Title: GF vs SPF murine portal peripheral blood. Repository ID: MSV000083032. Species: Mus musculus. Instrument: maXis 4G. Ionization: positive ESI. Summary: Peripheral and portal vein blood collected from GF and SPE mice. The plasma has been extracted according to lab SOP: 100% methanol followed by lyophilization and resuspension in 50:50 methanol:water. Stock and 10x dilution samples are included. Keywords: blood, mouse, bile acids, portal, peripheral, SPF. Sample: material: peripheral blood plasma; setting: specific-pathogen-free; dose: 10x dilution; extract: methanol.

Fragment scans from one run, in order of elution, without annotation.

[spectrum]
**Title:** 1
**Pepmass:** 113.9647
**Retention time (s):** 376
mz,Height
91.002,999
92.002,620
113.964,589
100.008,368
82.994,158
90.947,156
86.995,91
81.998,85
101.004,85
107.013,80
75.012,78
108.962,69
104.957,65
97.970,56
103.948,46
102.006,30

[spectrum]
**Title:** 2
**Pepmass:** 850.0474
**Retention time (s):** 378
mz,Height
808.001,999
809.002,205
850.039,154
675.980,125
681.576,102
153.986,90
246.922,90
563.955,86
465.287,78
295.980,77
486.853,77
221.140,75
228.914,75
250.907,75
129.016,74
147.002,71
543.346,70
242.939,65
361.957,64
773.413,64
543.968,61
412.984,60

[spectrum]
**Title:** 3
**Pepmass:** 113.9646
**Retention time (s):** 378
mz,Height
113.964,999
91.003,442
90.948,227
92.002,191
101.005,187
100.010,164
108.957,85
103.016,70
102.006,59
111.008,57
81.996,56
82.993,53
94.019,48
91.023,47
95.047,47
93.002,46
94.049,46

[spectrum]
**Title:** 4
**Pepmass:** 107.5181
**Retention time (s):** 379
mz,Height
93.021,999
84.016,368
86.008,203
105.032,194
104.032,130
105.975,119
96.007,116
97.952,38

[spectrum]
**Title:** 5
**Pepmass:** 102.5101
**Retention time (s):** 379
mz,Height
88.025,999
79.019,630
97.031,570
85.032,50
77.019,49
91.004,30
91.999,28

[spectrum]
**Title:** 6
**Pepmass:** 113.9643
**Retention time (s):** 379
mz,Height
113.964,999
91.002,362
92.000,173
90.949,144
82.995,97
81.997,86
101.007,79
102.010,49
103.016,49
86.995,43
83.060,42
74.974,41
80.960,41
110.009,39
100.007,38
100.947,36
95.049,35
109.014,35
85.000,33
93.955,32
94.053,20

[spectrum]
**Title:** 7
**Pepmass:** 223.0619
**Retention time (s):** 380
mz,Height
159.970,999
223.065,784
182.953,590
155.976,503
200.006,483
177.960,429
200.970,429
170.081,402
164.983,342
191.000,342
210.011,322
120.997,309
148.024,302
153.959,302
207.030,295
209.040,295
130.998,288
103.893,282
192.156,261
92.905,255
90.903,248
141.957,248

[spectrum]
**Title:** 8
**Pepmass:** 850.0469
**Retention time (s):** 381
mz,Height
808.003,999
850.057,182
809.002,174
675.984,172
344.931,135
409.932,133
185.948,131
227.925,123
247.008,119
359.948,108
579.280,106
289.953,94
508.895,94
710.927,94
233.129,92
606.231,84
340.678,82
558.274,82
131.001,80
431.765,80
568.901,80
282.907,78

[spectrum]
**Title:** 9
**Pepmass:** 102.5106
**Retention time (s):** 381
mz,Height
88.024,999
97.029,737
79.019,350
91.002,51
91.988,36
91.030,31
89.023,28
100.006,27
85.031,24
97.996,22

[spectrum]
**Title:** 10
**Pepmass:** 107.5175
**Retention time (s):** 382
mz,Height
93.021,999
84.016,244
87.005,174
86.008,161
96.011,79
95.013,71
102.026,67
105.032,64
75.010,58
104.039,55
99.014,54
77.001,52
82.940,36
76.013,33
86.088,32
89.919,31
95.034,31
85.007,31
82.997,28
105.011,27
93.000,25
78.001,24

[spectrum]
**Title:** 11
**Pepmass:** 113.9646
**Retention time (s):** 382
mz,Height
91.002,999
113.965,915
92.000,424
100.007,422
81.996,352
101.005,242
90.948,238
97.067,182
100.945,150
82.996,146
83.059,64
92.997,62
96.009,60
107.014,58
105.850,44

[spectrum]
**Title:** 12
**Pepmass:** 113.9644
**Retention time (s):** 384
mz,Height
113.965,999
91.003,971
92.001,396
90.949,389
100.006,223
82.995,155
100.945,153
81.996,87
95.028,77
109.011,77
100.029,70
92.110,68
90.900,63
104.007,46
103.008,20

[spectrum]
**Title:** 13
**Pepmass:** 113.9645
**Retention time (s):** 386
mz,Height
113.965,999
92.001,529
91.002,525
100.007,304
101.007,192
109.012,151
90.949,125
81.996,123
83.061,77
100.945,74
112.018,74
103.011,70
97.064,68
86.064,63
100.930,63
84.962,52
108.955,46
97.967,33

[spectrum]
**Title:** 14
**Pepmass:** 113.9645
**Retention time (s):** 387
mz,Height
113.965,999
91.002,791
92.000,453
100.007,413
90.950,379
101.007,261
103.010,229
81.993,103
104.010,100
112.023,86
85.021,83
93.022,79
103.948,71
108.957,68
89.964,58
102.001,53
104.906,53
104.985,53
83.061,51
100.943,43

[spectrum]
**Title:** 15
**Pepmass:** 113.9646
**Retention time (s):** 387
mz,Height
113.964,999
91.002,427
92.001,341
90.948,305
100.007,244
81.997,117
112.019,65
101.005,64
82.997,61
96.937,58
83.061,54
86.995,54
104.010,46
110.010,45
108.957,43
82.062,39
92.952,38
100.943,27
91.956,25

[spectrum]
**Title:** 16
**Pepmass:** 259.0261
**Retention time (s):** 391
mz,Height
223.048,999
184.988,661
166.980,508
131.003,481
168.976,224
186.976,187
213.993,167
202.999,164
121.064,154
167.025,147
185.046,134
156.172,130
80.950,127
244.963,124
100.993,114
173.136,114
119.086,110
127.110,110
149.016,110
132.989,107
203.056,107
229.955,107

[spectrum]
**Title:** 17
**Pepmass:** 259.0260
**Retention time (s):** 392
mz,Height
223.050,999
184.987,693
131.003,620
149.012,375
203.002,226
166.989,203
218.992,191
209.999,184
259.023,184
149.055,172
133.041,168
176.007,165
249.975,153
108.026,145
235.109,145
159.138,142
230.989,142
183.988,138
177.006,130
136.920,122
185.083,122
201.012,122

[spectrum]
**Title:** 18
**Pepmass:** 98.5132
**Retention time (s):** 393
mz,Height
87.005,999
96.011,533
78.001,119
88.025,83
79.057,58
95.016,58

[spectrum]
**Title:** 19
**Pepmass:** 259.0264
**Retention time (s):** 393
mz,Height
223.054,999
166.979,473
184.991,341
131.004,272
149.012,264
167.025,256
241.064,184
259.023,171
187.029,154
137.094,140
113.131,132
168.972,132
201.205,127
252.133,127
191.049,118
115.045,116
238.982,113
160.023,107
163.114,105
186.981,105
203.073,102
124.086,99

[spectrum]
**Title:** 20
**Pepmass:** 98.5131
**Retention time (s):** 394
mz,Height
87.005,999
96.012,589
88.006,156
95.011,125
77.998,116
86.020,112
86.007,110
81.035,91
77.000,70

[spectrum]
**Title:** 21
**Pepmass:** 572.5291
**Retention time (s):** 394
mz,Height
526.505,999
527.014,429
472.474,234
136.938,226
457.415,218
209.128,188
375.048,188
292.855,184
460.854,184
212.923,180
451.330,180
313.219,172
433.886,168
134.976,165
528.021,165
207.072,161
306.788,161
394.961,161
435.001,161
445.874,161
149.014,157
257.931,157

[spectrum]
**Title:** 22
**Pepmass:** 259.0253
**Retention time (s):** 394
mz,Height
223.050,999
131.002,916
184.989,620
149.012,310
186.986,247
257.248,210
259.029,181
172.974,172
166.988,158
227.083,152
231.028,152
201.174,149
168.981,146
171.844,138
189.099,135
143.925,126
219.027,126
113.964,123
156.862,123
132.004,109
251.057,109
143.003,106

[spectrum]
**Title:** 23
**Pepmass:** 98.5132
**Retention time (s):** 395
mz,Height
87.005,999
96.010,890
88.024,256
86.012,109
78.000,96
79.020,75
97.013,75
82.998,66

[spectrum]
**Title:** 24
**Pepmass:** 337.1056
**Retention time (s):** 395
mz,Height
337.108,999
131.001,253
149.955,249
335.187,226
227.057,180
294.902,180
209.081,172
185.052,168
246.896,168
175.148,145
115.056,142
151.011,138
158.904,138
239.117,138
144.991,126
213.981,126
292.890,126
261.026,122
293.079,122
139.004,119
184.880,119
221.041,119

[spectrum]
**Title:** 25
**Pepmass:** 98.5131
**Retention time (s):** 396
mz,Height
87.006,999
96.010,516
97.010,214
78.000,181
95.009,132
88.005,125
95.023,110
81.030,91

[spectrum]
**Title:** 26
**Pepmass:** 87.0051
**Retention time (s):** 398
mz,Height
84.015,999
87.004,873
82.986,266

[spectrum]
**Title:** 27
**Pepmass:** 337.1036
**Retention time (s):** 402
mz,Height
337.105,999
335.220,367
153.070,193
335.145,185
321.221,181
163.012,173
257.000,169
276.002,169
203.020,165
157.013,161
309.136,149
146.978,145
164.979,145
265.991,145
222.981,137
293.162,137
186.094,133
112.964,129
181.123,129
183.070,129
293.129,129
332.908,129

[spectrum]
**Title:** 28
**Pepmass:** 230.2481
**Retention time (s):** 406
mz,Height
230.247,999
111.122,101
136.931,97
107.932,95
195.138,95
131.053,93
215.015,87
117.956,81
147.942,79
149.944,79
204.041,77
159.949,73
213.156,73
192.048,71
177.015,63
184.002,63
199.116,59
172.140,57
125.983,53
167.958,53
212.243,39
219.852,39

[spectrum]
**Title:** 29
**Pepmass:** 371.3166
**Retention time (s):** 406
mz,Height
129.057,999
101.060,417
192.977,181
302.123,168
285.046,164
315.935,151
261.006,148
288.870,145
284.925,141
131.003,135
188.982,135
198.931,135
111.047,131
346.071,131
362.896,131
182.951,128
112.047,122
233.039,122
277.077,118
360.013,118
83.049,115
138.989,115

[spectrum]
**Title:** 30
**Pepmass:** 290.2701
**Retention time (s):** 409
mz,Height
290.272,999
242.248,395
226.033,157
157.011,148
284.931,141
263.926,138
118.089,129
237.884,129
285.044,125
272.258,119
187.159,116
197.070,116
249.105,112
139.010,109
168.870,109
176.973,109
213.085,106
137.011,100
171.011,100
272.942,96
76.970,93
144.992,93

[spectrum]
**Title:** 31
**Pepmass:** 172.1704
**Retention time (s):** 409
mz,Height
131.931,999
172.172,851
149.943,447
150.014,379
125.098,270
148.021,222
167.948,193
116.110,170
158.016,170
126.967,141
154.136,138
136.015,132
125.038,122
131.006,122
127.966,109
125.968,103
153.004,100
149.004,87
153.072,87
130.158,74
145.017,71
146.964,71

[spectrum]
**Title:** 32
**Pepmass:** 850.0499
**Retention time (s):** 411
mz,Height
808.002,999
850.054,246
808.988,131
250.919,120
543.987,120
768.910,115
437.469,113
297.928,111
422.938,111
736.813,109
340.068,106
135.030,102
319.933,102
497.266,97
513.453,97
214.951,95
653.925,95
372.453,93
777.220,93
391.941,86
532.189,86
652.710,86

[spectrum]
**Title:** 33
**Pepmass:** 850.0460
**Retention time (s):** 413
mz,Height
808.006,999
809.002,225
850.052,122
235.003,80
809.997,77
227.922,76
365.286,73
320.925,71
582.020,67
494.991,64
595.477,64
477.194,62
792.064,62
232.844,61
784.992,61
289.020,60
576.593,60
640.638,60
761.096,60
346.207,54
391.038,54
406.905,54

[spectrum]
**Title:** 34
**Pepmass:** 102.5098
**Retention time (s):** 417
mz,Height
88.024,999
79.019,393
97.028,306
89.023,26
80.015,24

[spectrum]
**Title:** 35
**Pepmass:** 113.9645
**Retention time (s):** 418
mz,Height
91.002,999
113.965,931
90.949,537
92.000,455
100.007,290
97.067,155
108.999,100
93.006,99
100.944,88
82.000,73
112.027,73
84.930,69
99.024,58
105.935,55
105.946,55
96.070,51
103.946,29
108.902,29

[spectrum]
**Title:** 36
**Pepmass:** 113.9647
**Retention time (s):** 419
mz,Height
113.964,999
91.003,799
90.950,458
81.997,360
100.008,357
86.996,214
100.946,205
92.000,200
86.937,108
102.979,108
109.012,78
82.981,66

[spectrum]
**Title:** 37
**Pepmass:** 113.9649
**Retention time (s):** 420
mz,Height
113.966,999
92.000,707
91.003,686
100.008,449
90.948,273
100.947,143
101.018,122
81.997,110
82.929,110
97.066,87
101.007,78
87.995,68
108.956,68
88.033,31

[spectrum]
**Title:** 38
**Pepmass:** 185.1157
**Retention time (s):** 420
mz,Height
185.116,999
181.956,312
116.966,225
146.048,216
165.998,212
149.015,208
152.057,204
163.007,200
134.972,187
159.966,187
146.987,183
128.961,179
160.978,166
142.970,162
143.918,162
84.959,154
145.909,154
182.949,154
146.961,150
175.092,150
144.995,142
155.974,142

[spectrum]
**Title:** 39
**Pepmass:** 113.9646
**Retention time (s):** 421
mz,Height
113.965,999
91.002,908
100.008,351
92.002,339
90.950,281
92.050,115
101.004,112
81.997,110
104.024,94
91.945,82
101.992,77
108.954,65
99.006,61
96.972,59
84.948,54
95.085,40
97.065,33
110.105,26

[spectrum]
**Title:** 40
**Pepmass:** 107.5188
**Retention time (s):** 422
mz,Height
93.022,999
82.981,270
86.010,184
84.015,166
87.004,139
100.989,139
95.012,121
85.052,108

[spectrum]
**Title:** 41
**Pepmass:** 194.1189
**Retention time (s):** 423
mz,Height
194.121,999
151.951,695
153.950,518
170.965,396
109.959,295
107.963,286
135.045,219
164.987,201
108.961,192
171.962,189
168.004,161
115.945,149
128.975,149
152.066,146
123.047,137
139.928,134
165.905,116
167.143,116
169.961,110
170.853,110
179.000,110
187.970,110

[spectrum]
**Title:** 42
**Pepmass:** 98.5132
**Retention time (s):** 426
mz,Height
96.010,999
87.004,693
77.999,308
86.009,163
96.126,75
97.010,49

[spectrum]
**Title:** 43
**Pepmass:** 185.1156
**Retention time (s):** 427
mz,Height
185.116,999
113.967,234
136.927,220
160.973,190
161.929,190
128.953,187
149.982,180
163.942,170
142.925,164
136.959,147
150.975,144
101.949,140
109.062,140
84.961,124
138.965,124
160.000,124
161.034,124
163.965,124
181.947,124
114.937,117
113.933,114
145.931,114

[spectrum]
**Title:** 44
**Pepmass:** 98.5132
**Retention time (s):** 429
mz,Height
87.005,999
96.010,599
97.010,225
78.001,154
86.009,149
96.932,126
88.026,103
80.049,88
95.007,80
87.107,48

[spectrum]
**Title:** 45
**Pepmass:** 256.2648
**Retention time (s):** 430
mz,Height
256.265,999
149.015,485
131.004,407
223.055,296
123.076,244
158.999,196
240.282,189
216.044,174
186.041,166
124.074,152
87.007,148
121.098,148
139.108,148
151.111,141
203.182,141
171.987,137
192.009,133
197.047,133
253.176,130
166.015,118
113.065,111
232.971,111

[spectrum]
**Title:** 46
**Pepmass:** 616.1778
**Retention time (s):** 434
mz,Height
616.178,999
557.163,416
498.151,328
558.171,167
499.153,145
497.142,132
614.176,96
483.123,56
227.930,53
500.154,50
468.093,49
559.166,45
228.911,44
267.939,40
477.989,38
177.118,37
245.934,37
496.134,37
351.855,35
331.955,33
177.091,32
386.905,32

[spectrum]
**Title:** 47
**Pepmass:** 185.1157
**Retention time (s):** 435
mz,Height
185.116,999
143.918,421
181.949,209
84.959,148
145.920,145
163.900,139
139.077,125
148.977,116
155.973,113
153.960,107
147.976,105
170.037,105
126.968,102
159.950,102
138.964,99
130.997,96
168.032,96
101.991,93
167.962,93
161.970,90
127.978,87
163.939,84

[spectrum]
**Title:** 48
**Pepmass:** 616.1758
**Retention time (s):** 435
mz,Height
616.176,999
557.165,368
498.149,283
497.142,137
499.149,123
558.164,70
614.182,52
484.125,40
485.130,40
555.177,32
245.941,26
204.975,23
471.133,23
559.170,21
469.101,21
413.976,20
496.154,20
289.939,18
333.943,17
497.653,16
527.116,16
309.949,15

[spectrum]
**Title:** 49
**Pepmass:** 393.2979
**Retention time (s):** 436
mz,Height
393.297,999
303.004,122
169.120,120
181.122,120
213.022,108
206.926,106
242.965,99
278.968,99
166.976,97
143.868,94
346.397,92
361.972,92
251.093,90
328.986,87
332.797,82
293.970,80
305.351,80
184.990,78
364.975,78
240.898,75
319.987,75
329.882,75

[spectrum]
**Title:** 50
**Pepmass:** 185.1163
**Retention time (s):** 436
mz,Height
185.114,999
148.975,316
143.920,270
145.919,266
128.951,228
163.005,220
181.121,204
141.958,197
127.976,189
105.935,185
97.102,170
178.940,170
143.996,162
132.977,154
144.993,154
83.087,147
123.081,143
114.961,139
127.040,139
169.987,139
113.038,135
123.120,131

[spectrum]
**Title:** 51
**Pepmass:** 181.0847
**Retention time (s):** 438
mz,Height
141.958,999
139.923,613
181.085,483
155.977,397
97.969,357
139.961,260
177.968,252
113.969,249
123.039,234
159.970,198
149.015,173
130.067,151
136.074,144
137.961,141
118.922,137
159.929,133
164.981,130
169.092,126
96.996,119
112.965,119
131.979,105
154.039,105

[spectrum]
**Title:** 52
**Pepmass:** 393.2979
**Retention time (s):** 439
mz,Height
393.297,999
291.918,150
290.965,147
185.112,140
157.105,131
127.034,125
281.173,122
154.940,119
150.024,116
233.911,116
124.084,113
327.181,113
359.822,113
310.941,110
348.198,110
179.874,107
234.152,104
89.060,101
149.026,101
216.919,101
284.954,101
339.953,101

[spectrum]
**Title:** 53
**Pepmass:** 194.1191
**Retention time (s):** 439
mz,Height
194.119,999
107.960,474
109.959,396
135.045,388
131.001,304
151.948,299
169.960,238
122.077,144
134.012,129
155.013,121
133.090,115
138.073,115
152.929,112
166.974,112
170.946,109
126.944,103
127.953,103
178.925,103
80.951,100
128.977,100
160.954,98
180.025,98

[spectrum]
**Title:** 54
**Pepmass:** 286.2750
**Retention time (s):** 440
mz,Height
268.263,999
286.279,685
149.013,223
269.271,171
191.184,162
100.081,134
237.069,114
195.021,112
173.013,102
169.026,96
266.017,93
113.057,91
225.885,86
267.200,82
188.960,80
211.130,80
220.996,77
193.949,75
254.078,75
258.925,75
205.198,73
226.931,73

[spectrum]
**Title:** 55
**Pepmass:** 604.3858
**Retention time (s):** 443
mz,Height
263.166,999
177.128,852
604.382,670
207.103,638
121.066,491
264.167,412
163.076,385
475.238,309
217.127,285
219.140,274
465.432,218
310.885,206
237.080,202
224.036,194
474.944,174
486.958,170
123.080,166
188.919,166
182.953,163
411.472,159
389.110,155
462.119,155

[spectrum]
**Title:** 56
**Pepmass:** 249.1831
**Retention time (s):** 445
mz,Height
249.183,999
135.081,401
178.060,275
245.091,190
149.010,184
107.092,176
140.985,174
131.004,150
191.180,139
228.023,136
144.047,125
184.988,123
175.044,120
123.116,118
177.013,110
191.047,110
136.083,107
162.976,107
236.081,107
185.994,102
77.006,96
176.047,93

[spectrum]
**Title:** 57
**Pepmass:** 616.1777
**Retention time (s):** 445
mz,Height
616.177,999
557.163,498
498.148,470
497.147,262
572.147,245
558.162,185
246.917,103
499.153,97
269.932,95
614.163,95
201.977,93
521.009,90
206.965,87
270.922,87
288.923,87
483.122,86
469.100,85
555.166,83
608.189,80
437.193,79
270.983,76
123.045,73

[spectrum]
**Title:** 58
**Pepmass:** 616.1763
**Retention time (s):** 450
mz,Height
616.172,999
614.162,742
498.149,739
557.167,733
227.929,364
572.163,349
573.155,312
248.917,286
243.939,277
331.954,266
540.015,231
210.919,214
292.922,205
499.148,205
247.934,199
558.157,196
228.914,193
170.978,179
182.968,179
265.942,176
487.836,176
413.981,167

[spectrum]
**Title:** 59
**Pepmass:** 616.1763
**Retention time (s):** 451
mz,Height
616.174,999
557.165,660
498.143,381
227.925,280
614.160,280
125.990,261
527.153,221
499.158,205
558.169,202
229.927,189
572.167,176
573.521,170
245.930,168
391.969,146
485.143,146
285.953,144
331.954,139
475.978,139
513.128,139
267.943,130
497.136,128
225.932,125

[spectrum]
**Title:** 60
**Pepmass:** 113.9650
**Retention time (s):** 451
mz,Height
113.965,999
90.950,615
91.002,498
91.998,394
100.008,127
81.999,114
80.933,111
101.005,111
103.010,107
